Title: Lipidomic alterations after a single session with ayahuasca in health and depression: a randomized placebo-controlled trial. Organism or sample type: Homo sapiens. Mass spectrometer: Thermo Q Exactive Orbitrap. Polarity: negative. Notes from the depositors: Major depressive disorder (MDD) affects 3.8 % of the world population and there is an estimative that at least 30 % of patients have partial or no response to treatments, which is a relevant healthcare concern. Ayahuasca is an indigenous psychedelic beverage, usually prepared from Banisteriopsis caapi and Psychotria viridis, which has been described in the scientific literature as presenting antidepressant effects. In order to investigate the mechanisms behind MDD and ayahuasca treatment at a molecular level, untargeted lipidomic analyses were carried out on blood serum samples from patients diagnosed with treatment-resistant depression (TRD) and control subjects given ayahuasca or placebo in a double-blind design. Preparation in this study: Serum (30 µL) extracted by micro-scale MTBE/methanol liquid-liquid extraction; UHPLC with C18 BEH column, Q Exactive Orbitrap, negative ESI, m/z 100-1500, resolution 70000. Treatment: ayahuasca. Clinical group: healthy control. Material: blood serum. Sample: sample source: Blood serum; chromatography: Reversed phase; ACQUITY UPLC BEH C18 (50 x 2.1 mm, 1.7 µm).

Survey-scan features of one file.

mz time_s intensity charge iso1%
653.5839 599 2.1e5 - -
467.2862 599 1.9e5 - -
221.0667 599 1.8e5 - -
431.0301 599 1.5e5 - -
547.2606 599 1.4e5 - -
677.6088 599 1.3e5 - -
345.2282 599 1.2e5 - -
215.1290 599 1.9e5 - -
141.0238 599 1.9e5 - -
361.1868 599 1.0e5 - -
645.5526 600 2.5e5 - -
558.3020 600 1.5e5 - -
122.0329 600 1.1e5 - -
327.1450 600 9.3e4 - -
341.2337 600 8.4e4 - -
778.5872 601 2.4e5 - -
241.1446 601 1.7e5 - -
593.3175 601 1.5e5 - -
271.2282 601 1.3e5 - -
516.9351 601 1.1e5 - -
465.5736 601 1.0e5 - -
644.5584 602 3.2e5 - -
141.0113 602 2.4e5 - -
301.0778 602 1.5e5 - -
275.0265 602 1.4e5 - -
465.3519 602 1.4e5 - -
619.5671 602 1.3e5 - -
301.1294 602 1.2e5 - -
507.4783 602 1.6e5 - -
178.1237 602 1.2e5 - -
197.9632 602 1.2e5 - -
471.2811 603 1.4e5 - -
686.5686 603 1.3e5 - -
239.1289 604 1.9e5 - -
341.1964 604 1.8e5 - -
328.9591 604 1.5e5 - -
457.2446 604 1.4e5 - -
375.8943 604 1.2e5 - -
378.9852 604 1.0e5 - -
158.9890 604 8.6e4 - -
353.9299 605 1.2e5 - -
585.3306 606 3.4e5 - -
621.5823 606 2.2e5 - -
279.0394 606 2.0e5 - -
371.2078 606 1.2e5 - -
512.8558 606 9.9e4 - -
616.2718 607 2.0e5 - -
375.2025 607 1.4e5 - -
490.2507 607 1.3e5 - -
171.0200 607 1.2e5 - -
201.0769 607 1.6e5 - -
227.1290 607 1.5e5 - -
371.1710 607 1.3e5 - -
445.2438 607 1.1e5 - -
665.5832 608 1.7e5 - -
280.9742 608 1.6e5 - -
317.1970 608 1.6e5 - -
681.3021 608 1.6e5 - -
213.0156 608 1.4e5 - -
717.3379 608 1.1e5 - -
380.0329 609 3.5e5 - -
495.3378 609 2.6e5 - -
199.0977 609 2.1e5 - -
698.3303 609 1.8e5 - -
224.0234 609 1.4e5 - -
113.0609 609 1.3e5 - -
561.3258 609 3.3e5 - -
318.0368 609 3.2e5 - -
417.2496 609 1.6e5 - -
283.1917 609 1.5e5 - -
586.3319 609 1.4e5 - -
399.2386 609 1.4e5 - -
213.0257 610 3.5e5 - -
689.5575 610 2.2e5 - -
804.2628 610 2.0e5 - -
180.0667 610 1.9e5 - -
828.2821 610 1.8e5 - -
431.0301 610 1.5e5 - -
243.1602 610 1.4e5 - -
510.3555 611 3.5e5 - -
301.1657 611 2.3e5 - -
227.1654 611 1.9e5 - -
475.2548 611 1.1e5 - -
363.0427 612 2.2e5 - -
354.0139 612 1.6e5 - -
429.2131 612 1.5e5 - -
853.5898 612 1.6e5 - -
407.2653 612 1.4e5 - -
301.0107 613 2.1e5 - -
229.1079 613 1.5e5 - -
389.1821 614 2.1e5 - -
224.9930 614 1.8e5 - -
343.1764 614 1.5e5 - -
409.4052 615 3.2e5 - -
215.1289 615 1.4e5 - -
537.3813 615 3.2e5 - -
300.0810 615 2.8e5 - -
259.1552 615 2.1e5 - -
423.2606 615 1.9e5 - -
101.0608 616 2.9e5 - -
252.9787 616 2.0e5 - -
157.0506 616 1.9e5 - -
366.2702 616 1.7e5 - -
568.9478 616 1.7e5 - -
301.0778 616 1.6e5 - -
257.1032 617 2.0e5 - -
311.2956 617 1.9e5 - -
375.1664 617 1.9e5 - -
665.6096 617 1.3e5 - -
282.9483 617 1.3e5 - -
563.2828 618 2.5e5 - -
469.3107 618 2.1e5 - -
567.3782 618 2.1e5 - -
203.0297 618 2.0e5 - -
393.2683 618 1.9e5 - -
300.2627 618 1.7e5 - -
524.9829 618 1.6e5 - -
361.2235 618 1.5e5 - -
770.3162 618 1.2e5 - -
268.9015 619 2.5e5 - -
449.0980 619 2.5e5 - -
639.2646 619 1.5e5 - -
389.0767 620 3.2e5 - -
319.0339 620 3.2e5 - -
364.8895 620 2.9e5 - -
345.1556 620 2.2e5 - -
178.1237 620 2.1e5 - -
468.8368 620 2.0e5 - -
320.9974 620 2.8e5 - -
228.0454 620 2.4e5 - -
201.0770 620 2.1e5 - -
378.0589 620 2.1e5 - -
557.3006 620 2.1e5 - -
297.0082 620 2.0e5 - -
172.1424 620 2.0e5 - -
257.0519 620 1.6e5 - -
209.9342 620 1.5e5 - -
200.9452 621 3.6e5 - -
235.9537 621 2.7e5 - -
417.3223 621 2.2e5 - -
173.0455 621 1.9e5 - -
402.9986 621 1.9e5 - -
338.9137 622 2.6e5 - -
185.1184 622 2.5e5 - -
415.2337 622 2.4e5 - -
216.9190 622 2.0e5 - -
222.9767 622 1.7e5 - -
151.0400 622 1.7e5 - -
336.9520 622 3.3e5 - -
711.3430 622 2.4e5 - -
534.8214 622 2.2e5 - -
146.0248 622 2.1e5 - -
245.1032 622 1.6e5 - -
141.0227 623 3.9e5 - -
314.9807 623 3.9e5 - -
312.8992 623 3.5e5 - -
203.9908 623 3.4e5 - -
241.1447 623 2.0e5 - -
183.1026 623 1.9e5 - -
766.2881 624 3.9e5 - -
744.2957 624 2.9e5 - -
397.9312 624 2.4e5 - -
973.7851 624 2.4e5 - -
331.1400 624 2.3e5 - -
168.0197 624 2.2e5 - -
121.9441 625 3.6e5 - -
563.2762 625 2.9e5 - -
766.3434 625 2.8e5 - -
437.2766 625 2.7e5 - -
359.1712 625 2.6e5 - -
316.9247 625 2.6e5 - -
733.5663 625 2.6e5 - -
376.8915 625 2.6e5 - -
407.2829 625 2.6e5 - -
283.1917 625 2.3e5 - -
194.9400 625 2.3e5 - -
329.1607 625 2.3e5 - -
423.2607 625 2.1e5 - -
759.5656 625 2.1e5 - -
203.9999 625 2.1e5 - -
507.4785 625 2.1e5 - -
178.9784 625 2.1e5 - -
537.6773 625 2.0e5 - -
689.3089 625 1.9e5 - -
420.9169 625 1.8e5 - -
369.3010 625 3.1e5 - -
819.3130 625 2.6e5 - -
597.2175 625 2.2e5 - -
391.3059 625 2.1e5 - -
767.2866 626 3.1e5 - -
661.5260 626 3.0e5 - -
287.0447 626 2.7e5 - -
183.0331 626 2.7e5 - -
216.0045 626 2.6e5 - -
695.6303 626 2.5e5 - -
333.1556 626 2.4e5 - -
194.9886 626 1.8e5 - -
317.1968 626 1.7e5 - -
968.8238 627 4.1e5 1 81
535.3861 627 3.7e5 - -
294.8885 627 3.5e5 - -
487.2904 627 3.0e5 - -
304.9644 627 2.8e5 - -
228.2050 627 2.4e5 - -
870.6149 627 2.2e5 - -
343.1763 627 2.0e5 - -
925.6302 627 2.0e5 - -
768.3160 627 4.0e5 - -
616.2715 627 3.5e5 - -
491.2458 627 3.2e5 - -
328.9591 627 3.1e5 - -
437.0256 627 2.9e5 - -
378.9852 627 2.7e5 - -
572.8232 627 2.2e5 - -
135.0452 627 1.8e5 - -
550.8400 628 3.8e5 - -
557.2998 628 3.0e5 - -
224.0235 628 2.8e5 - -
617.2668 628 2.6e5 - -
257.1032 628 2.5e5 - -
431.0301 628 2.1e5 - -
140.9721 628 2.0e5 - -
275.1504 628 2.0e5 - -
719.6559 628 1.9e5 - -
276.9586 628 1.8e5 - -
375.8943 629 4.0e5 - -
663.6297 629 3.6e5 - -
711.3044 629 3.5e5 - -
353.9297 629 2.7e5 - -
512.8559 629 2.6e5 - -
271.1190 629 2.6e5 - -
562.2888 629 2.3e5 - -
330.9472 629 2.1e5 - -
174.9925 629 2.0e5 - -
670.5747 629 1.9e5 - -
124.8477 629 1.8e5 - -
576.9021 629 1.6e5 - -
255.9490 630 3.6e5 - -
284.0305 630 3.5e5 - -
598.3513 630 3.4e5 - -
285.0264 630 3.1e5 - -
442.9800 630 3.0e5 - -
457.9992 630 2.8e5 - -
464.0160 630 2.7e5 - -
217.0880 630 2.4e5 - -
688.3108 630 3.7e5 - -
314.9158 630 3.3e5 - -
621.2079 630 3.3e5 - -
950.6106 630 2.6e5 - -
141.0615 630 2.4e5 - -
603.3251 630 2.3e5 - -
689.5580 631 3.8e5 - -
209.0044 631 3.6e5 - -
769.3163 631 3.5e5 - -
209.9343 631 3.3e5 - -
242.1762 631 2.7e5 - -
268.9015 631 2.7e5 - -
254.9068 631 2.6e5 - -
619.3504 631 2.5e5 - -
317.1969 631 1.9e5 - -
475.2545 632 2.0e5 - -
217.1082 632 1.9e5 - -
151.0399 632 1.8e5 - -
711.3432 632 4.2e5 - -
428.9154 632 4.0e5 - -
684.5971 632 3.7e5 - -
593.3178 632 3.4e5 - -
693.2475 632 3.0e5 - -
561.4522 632 3.0e5 - -
459.3277 632 2.7e5 - -
413.2207 632 2.5e5 - -
717.3380 632 2.3e5 - -
465.5736 632 2.2e5 - -
762.5997 633 3.9e5 - -
476.9086 633 2.8e5 - -
621.4739 633 2.7e5 - -
602.3108 633 2.5e5 - -
124.8492 633 1.9e5 - -
375.2029 633 1.9e5 - -
625.2876 633 1.7e5 - -
156.9441 634 3.4e5 - -
478.9860 634 3.3e5 - -
332.8843 634 2.9e5 - -
195.9333 634 2.2e5 - -
301.1657 635 2.2e5 - -
375.1664 635 2.0e5 - -
241.1446 635 1.7e5 - -
396.9829 635 3.9e5 - -
300.0807 635 3.5e5 - -
300.9123 635 2.4e5 - -
287.9117 635 2.4e5 - -
156.9985 635 2.3e5 - -
465.0377 635 1.8e5 - -
112.9825 635 1.7e5 - -
674.3500 636 4.1e5 - -
445.2574 636 3.6e5 - -
743.3350 636 3.0e5 - -
469.3119 636 2.4e5 - -
216.9165 636 1.9e5 - -
661.5259 637 2.8e5 - -
512.8561 637 2.7e5 - -
203.9827 637 2.5e5 - -
452.4556 637 2.2e5 - -
657.3174 637 1.7e5 - -
372.8865 637 3.4e5 - -
510.9186 637 3.0e5 - -
209.9691 637 2.2e5 - -
194.9887 637 2.2e5 - -
693.3387 638 3.9e5 - -
350.8503 638 3.4e5 - -
643.5548 638 3.3e5 - -
597.2172 638 2.6e5 - -
667.3166 639 4.0e5 - -
630.3424 639 3.4e5 - -
373.0106 639 3.0e5 - -
437.0262 639 2.8e5 - -
334.9386 639 2.8e5 - -
557.3021 639 2.3e5 - -
534.8211 639 2.3e5 - -
496.8906 639 3.1e5 - -
375.2938 639 3.0e5 - -
592.9214 639 2.9e5 - -
304.9643 639 2.5e5 - -
901.5960 639 2.4e5 - -
495.3371 639 2.0e5 - -
440.9496 640 2.7e5 - -
257.0520 640 2.3e5 - -
396.8765 641 3.8e5 - -
472.9171 641 3.7e5 - -
670.5746 641 3.0e5 - -
417.3226 641 2.7e5 - -
216.9183 641 2.5e5 - -
709.3452 641 2.4e5 - -
271.2284 641 2.3e5 - -
341.1964 641 2.1e5 - -
227.1654 641 2.0e5 - -
242.1763 641 1.9e5 - -
418.9677 642 3.8e5 - -
291.0078 642 3.6e5 - -
275.0264 642 3.5e5 - -
228.0453 642 3.0e5 - -
820.5991 642 2.6e5 - -
253.2175 642 2.5e5 - -
689.3105 642 2.4e5 - -
713.3015 642 2.3e5 - -
703.6613 642 2.2e5 - -
389.2908 642 1.7e5 - -
563.2769 642 3.1e5 - -
727.2823 642 2.7e5 - -
183.0331 642 2.6e5 - -
183.1025 643 1.8e5 - -
350.9479 644 2.8e5 - -
445.2580 644 2.4e5 - -
140.9724 644 2.3e5 - -
761.7027 644 1.8e5 - -
556.8570 645 3.4e5 - -
416.9758 645 3.2e5 - -
328.8848 645 2.7e5 - -
316.9245 645 2.1e5 - -
226.1452 645 1.9e5 - -
873.3031 646 4.1e5 - -
300.0809 646 3.3e5 - -
484.3128 646 3.2e5 - -
216.0045 646 2.9e5 - -
158.1267 646 2.6e5 - -
178.9431 646 2.0e5 - -
312.9731 646 1.9e5 - -
187.0976 647 3.1e5 - -
141.0110 647 4.1e5 - -
749.7028 647 3.7e5 - -
301.0778 647 2.9e5 - -
438.9791 647 2.7e5 - -
255.1241 647 2.4e5 - -
598.9385 647 2.4e5 - -
715.3950 647 2.4e5 - -
125.0432 647 1.7e5 - -
900.5955 648 4.0e5 - -
874.3043 648 3.6e5 - -
572.8766 648 3.4e5 - -
306.0267 648 2.9e5 - -
361.1870 648 2.4e5 - -
333.1922 648 2.0e5 - -
759.3492 648 1.8e5 - -
173.1183 648 1.8e5 - -
875.3018 649 4.0e5 1 52
285.1351 649 2.4e5 - -
204.0001 649 2.0e5 - -
302.9991 649 4.1e5 - -
275.1505 649 2.6e5 - -
389.2185 649 2.1e5 - -
227.0923 650 1.7e5 - -
745.7083 651 2.4e5 - -
141.0616 651 2.2e5 - -
399.2392 651 1.8e5 - -
448.9970 652 4.2e5 - -
623.5730 652 4.2e5 - -
531.2841 652 3.7e5 - -
549.5255 652 2.9e5 - -
417.3226 652 2.5e5 - -
202.9970 652 2.5e5 - -
